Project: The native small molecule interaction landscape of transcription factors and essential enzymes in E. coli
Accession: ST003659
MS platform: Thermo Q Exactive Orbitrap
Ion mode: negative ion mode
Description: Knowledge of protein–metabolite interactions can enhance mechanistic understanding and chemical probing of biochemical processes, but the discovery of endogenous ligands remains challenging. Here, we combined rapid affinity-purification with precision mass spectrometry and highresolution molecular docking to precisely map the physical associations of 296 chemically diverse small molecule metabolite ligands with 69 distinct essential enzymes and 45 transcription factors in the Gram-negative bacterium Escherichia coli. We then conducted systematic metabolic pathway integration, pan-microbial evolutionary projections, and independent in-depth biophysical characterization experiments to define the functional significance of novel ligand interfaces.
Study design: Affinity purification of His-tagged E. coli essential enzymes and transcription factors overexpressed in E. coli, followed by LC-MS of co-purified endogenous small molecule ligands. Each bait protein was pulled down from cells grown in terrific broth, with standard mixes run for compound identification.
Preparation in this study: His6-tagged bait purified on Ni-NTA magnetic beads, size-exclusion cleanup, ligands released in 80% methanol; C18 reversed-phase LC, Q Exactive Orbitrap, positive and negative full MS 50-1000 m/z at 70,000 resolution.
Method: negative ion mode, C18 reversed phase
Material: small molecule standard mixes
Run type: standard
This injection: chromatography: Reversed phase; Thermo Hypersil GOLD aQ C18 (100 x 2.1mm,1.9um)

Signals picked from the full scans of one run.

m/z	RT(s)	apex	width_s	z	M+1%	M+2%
451.041	195	3.1e4	4	-	-	-
258.023	195	3.0e4	4	-	-	-
441.086	195	1.8e4	21	-	-	-
169.086	195	1.7e4	69	-	-	-
287.150	195	1.5e4	28	-	-	-
478.082	197	9.6e4	7	1	27	-
246.926	197	7.1e4	4	-	-	-
413.055	197	6.5e4	5	-	-	-
187.039	197	3.2e4	4	-	-	-
528.956	197	2.0e4	9	-	-	-
383.021	197	1.9e4	7	-	-	-
382.959	197	1.8e4	9	-	-	-
191.945	197	1.6e4	37	-	-	-
339.163	198	6.5e4	12	-	-	-
364.984	198	4.8e4	11	-	-	-
597.140	198	3.8e4	4	-	-	-
324.947	198	2.2e4	4	-	-	-
478.926	198	2.0e4	5	-	-	-
231.123	198	1.6e4	19	-	-	-
526.891	198	1.5e4	6	-	-	-
259.155	198	1.4e4	8	-	-	-
540.895	199	9.4e4	14	-	-	-
481.013	199	9.4e4	6	-	-	-
350.971	199	8.6e4	14	-	-	-
440.965	199	7.5e4	12	1	33	-
508.924	199	7.1e4	13	-	-	-
311.008	199	6.8e4	11	-	-	-
520.941	199	6.3e4	12	-	-	-
410.953	199	6.2e4	13	-	-	-
352.967	199	4.4e4	10	-	-	-
618.873	199	4.3e4	13	-	-	-
233.030	199	4.2e4	11	-	-	-
638.966	199	4.2e4	6	-	-	-
611.055	199	3.9e4	4	-	-	-
398.999	199	3.7e4	12	-	-	-
447.037	199	3.4e4	7	-	-	-
351.055	199	3.3e4	4	-	-	-
235.028	199	3.2e4	12	-	-	-
424.934	199	2.8e4	9	-	-	-
524.917	199	2.8e4	11	-	-	-
